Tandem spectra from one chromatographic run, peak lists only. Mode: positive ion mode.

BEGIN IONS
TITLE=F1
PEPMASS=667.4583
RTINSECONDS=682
667.4594 100
115.9652 4
117.9608 3
438.2910 3
175.1357 2
409.2666 2
371.2433 2
505.3395 2
133.9786 2
467.3000 2
END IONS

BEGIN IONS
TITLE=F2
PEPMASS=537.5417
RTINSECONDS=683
282.2813 100
336.8072 37
299.3085 31
381.8042 30
426.8023 29
318.7947 29
281.2963 21
283.2859 21
408.7879 16
489.8117 14
END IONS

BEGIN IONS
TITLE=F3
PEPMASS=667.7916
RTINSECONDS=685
667.7928 100
447.3002 2
249.0592 2
313.2074 2
389.2622 2
115.9648 1
496.3344 1
117.0918 1
621.4272 1
232.1134 1
END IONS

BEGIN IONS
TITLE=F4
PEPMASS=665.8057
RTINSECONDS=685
447.3039 100
117.9628 98
496.3379 98
467.3145 84
621.4279 84
563.3831 83
429.2840 70
612.4131 66
661.4623 62
END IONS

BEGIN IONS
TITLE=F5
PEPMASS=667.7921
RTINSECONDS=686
667.7932 100
621.4229 3
447.2973 2
409.2764 2
115.9647 2
467.3068 2
174.0719 1
554.3778 1
175.1360 1
429.2844 1
END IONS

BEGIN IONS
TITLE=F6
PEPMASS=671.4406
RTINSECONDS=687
668.1293 100
668.4598 73
667.7927 67
668.7950 19
669.1252 8
667.4508 6
667.8933 4
END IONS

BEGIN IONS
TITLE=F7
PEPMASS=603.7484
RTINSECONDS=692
603.7488 100
117.9625 6
115.9674 6
135.9717 4
END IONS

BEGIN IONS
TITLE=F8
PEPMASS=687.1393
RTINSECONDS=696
687.1374 100
115.9651 7
END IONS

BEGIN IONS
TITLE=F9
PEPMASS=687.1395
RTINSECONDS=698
687.1382 100
203.0953 4
END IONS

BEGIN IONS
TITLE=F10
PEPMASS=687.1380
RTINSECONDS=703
687.1382 100
505.3471 2
117.0921 2
380.7513 2
115.9641 2
175.1361 2
467.3074 2
389.2543 1
233.1796 1
371.2397 1
END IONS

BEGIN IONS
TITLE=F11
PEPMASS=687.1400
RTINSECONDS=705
687.1385 100
115.9652 1
447.2981 1
409.2638 1
554.8749 1
174.0766 1
342.2221 1
554.3732 1
END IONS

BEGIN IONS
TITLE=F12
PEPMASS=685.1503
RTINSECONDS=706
496.8399 100
438.2941 83
409.2667 82
681.7028 72
115.9680 71
389.2516 69
496.3321 69
621.4352 69
525.3592 67
215.1452 66
END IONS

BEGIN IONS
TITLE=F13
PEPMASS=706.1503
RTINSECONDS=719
706.1464 100
690.7966 7
END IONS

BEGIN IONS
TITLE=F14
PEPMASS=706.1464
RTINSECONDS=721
706.1476 100
690.1422 5
END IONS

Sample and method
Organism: Mus musculus
Acquired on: impact
Method: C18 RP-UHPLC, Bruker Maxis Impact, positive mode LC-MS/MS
